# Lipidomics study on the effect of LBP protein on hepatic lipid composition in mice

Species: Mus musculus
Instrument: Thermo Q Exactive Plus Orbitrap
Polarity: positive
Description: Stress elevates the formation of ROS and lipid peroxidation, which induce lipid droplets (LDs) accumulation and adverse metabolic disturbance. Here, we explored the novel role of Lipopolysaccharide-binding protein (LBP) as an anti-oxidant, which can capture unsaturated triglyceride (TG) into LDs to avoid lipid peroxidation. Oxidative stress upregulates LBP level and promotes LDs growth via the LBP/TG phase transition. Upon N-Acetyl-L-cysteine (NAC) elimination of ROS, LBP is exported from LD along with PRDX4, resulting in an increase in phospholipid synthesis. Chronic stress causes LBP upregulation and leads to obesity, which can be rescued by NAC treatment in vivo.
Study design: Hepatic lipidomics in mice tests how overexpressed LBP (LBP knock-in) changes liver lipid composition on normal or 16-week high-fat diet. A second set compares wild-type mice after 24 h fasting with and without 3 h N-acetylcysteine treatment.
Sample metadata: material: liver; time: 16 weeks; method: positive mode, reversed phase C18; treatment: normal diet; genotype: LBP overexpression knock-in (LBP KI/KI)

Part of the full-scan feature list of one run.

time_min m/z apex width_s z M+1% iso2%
16.68 231.4483 5.1e5 8 - - -
16.68 924.6964 4.7e5 7 - - -
16.68 1020.8987 4.7e5 13 1 78 -
16.68 231.2047 4.2e5 12 - - -
16.68 997.7518 4.0e5 9 - - -
16.68 987.7181 3.8e5 9 1 86 61
16.68 365.1071 3.6e5 12 - - -
16.68 231.4555 2.9e5 8 - - -
16.68 908.7817 2.4e5 8 - - -
16.68 232.4366 2.1e5 6 - - -
16.68 536.1676 1.9e5 7 - - -
16.68 341.2336 1.7e5 7 - - -
16.68 1014.7394 1.6e5 6 - - -
16.68 232.6878 1.5e5 6 - - -
16.68 328.2489 1.5e5 5 - - -
16.68 239.2014 1.1e5 8 - - -
16.68 239.1498 1.1e5 6 - - -
16.71 224.6938 9.9e5 5 - - -
16.71 940.8378 8.6e5 5 1 64 -
16.71 1784.5008 7.4e5 6 1 118 71
16.71 224.7008 6.8e5 7 - - -
16.71 224.9446 6.6e5 5 - - -
16.71 518.4074 4.6e5 13 - - -
16.71 245.1395 3.6e5 10 - - -
16.71 961.7047 3.6e5 7 1 76 -
16.71 686.2061 2.8e5 9 1 56 -
16.71 225.9328 2.8e5 8 - - -
16.71 1028.8597 2.3e5 7 - - -
16.71 392.2895 2.2e5 9 - - -
16.71 516.3926 2.2e5 8 - - -
16.71 283.2643 1.9e5 8 - - -
16.71 610.5441 1.8e5 9 - - -
16.71 210.1345 1.7e5 8 - - -
16.71 243.1600 1.6e5 7 - - -
16.71 1005.7924 1.5e5 7 - - -
16.73 981.7934 9.2e5 8 1 69 29
16.73 962.8211 9.0e5 7 - - -
16.73 941.7629 7.4e5 4 1 84 -
16.73 1005.8707 3.6e5 8 - - -
16.73 750.5618 3.3e5 10 - - -
16.73 356.3539 2.4e5 8 - - -
16.73 337.2748 1.8e5 7 - - -
16.73 275.1189 1.7e5 8 - - -
16.73 468.3919 1.6e5 8 - - -
16.73 307.1912 1.5e5 8 - - -
16.73 371.2810 1.4e5 8 - - -
16.73 237.9528 1.1e5 7 - - -
16.75 1761.5072 5.2e5 4 - - -
16.75 891.8240 4.4e5 5 - - -
16.75 314.2697 3.1e5 10 - - -
16.75 341.2697 1.9e5 7 - - -
16.77 274.2752 8.4e5 36 - - -
16.77 939.8232 7.5e5 16 - - -
16.77 311.2593 5.2e5 122 - - -
16.79 212.4472 1.8e6 5 - - -
16.81 917.8359 2.1e6 5 - - -
16.81 225.4554 1.4e6 6 - - -
16.81 219.9332 7.7e5 6 - - -
16.81 293.2123 7.2e5 142 - - -
16.81 220.1843 6.1e5 8 - - -
16.83 956.8624 1.7e6 10 - - -
16.83 938.8176 1.1e6 14 - - -
16.85 263.2381 7.1e5 45 - - -
16.85 281.2488 4.4e5 29 - - -
16.87 982.7966 7.2e5 6 - - -
16.87 311.2231 4.9e5 13 - - -
16.89 956.7813 1.8e6 5 - - -
16.89 930.7665 1.1e6 4 - - -
16.89 1002.8551 7.0e5 4 - - -
16.89 1004.8654 6.0e5 11 - - -
16.89 311.2592 4.8e5 12 - - -
16.89 243.0205 2.0e5 11 - - -
16.91 1574.4341 1.5e6 5 - - -
16.91 1010.9162 7.6e5 11 - - -
16.91 996.9006 6.7e5 11 1 87 -
16.91 245.1396 3.3e5 11 - - -
16.91 973.7626 3.2e5 9 - - -
16.91 309.2073 3.0e5 11 - - -
16.91 226.9527 2.7e5 8 - - -
16.91 600.5240 2.6e5 9 - - -
16.91 237.2224 2.2e5 9 - - -
16.91 1012.9242 2.1e5 8 - - -
16.91 331.1620 1.9e5 8 - - -
16.91 337.2751 1.9e5 9 - - -
16.91 257.1759 1.7e5 8 - - -
16.91 239.2260 1.3e5 8 - - -
16.91 239.1653 1.1e5 8 - - -
16.91 540.4491 1.1e5 7 - - -
16.93 947.7450 1.1e6 18 1 62 -
16.93 883.7185 7.0e5 7 - - -
16.93 365.1071 3.8e5 11 - - -
16.93 227.1290 3.0e5 11 - - -
16.93 255.2331 3.0e5 11 - - -
16.93 488.3969 2.6e5 11 - - -
16.93 233.1913 2.2e5 9 - - -
16.93 285.2436 2.2e5 9 - - -
16.93 280.2365 2.0e5 9 - - -
16.93 265.2174 2.0e5 9 - - -
16.93 209.1546 1.9e5 8 - - -
16.93 242.1217 1.9e5 9 - - -
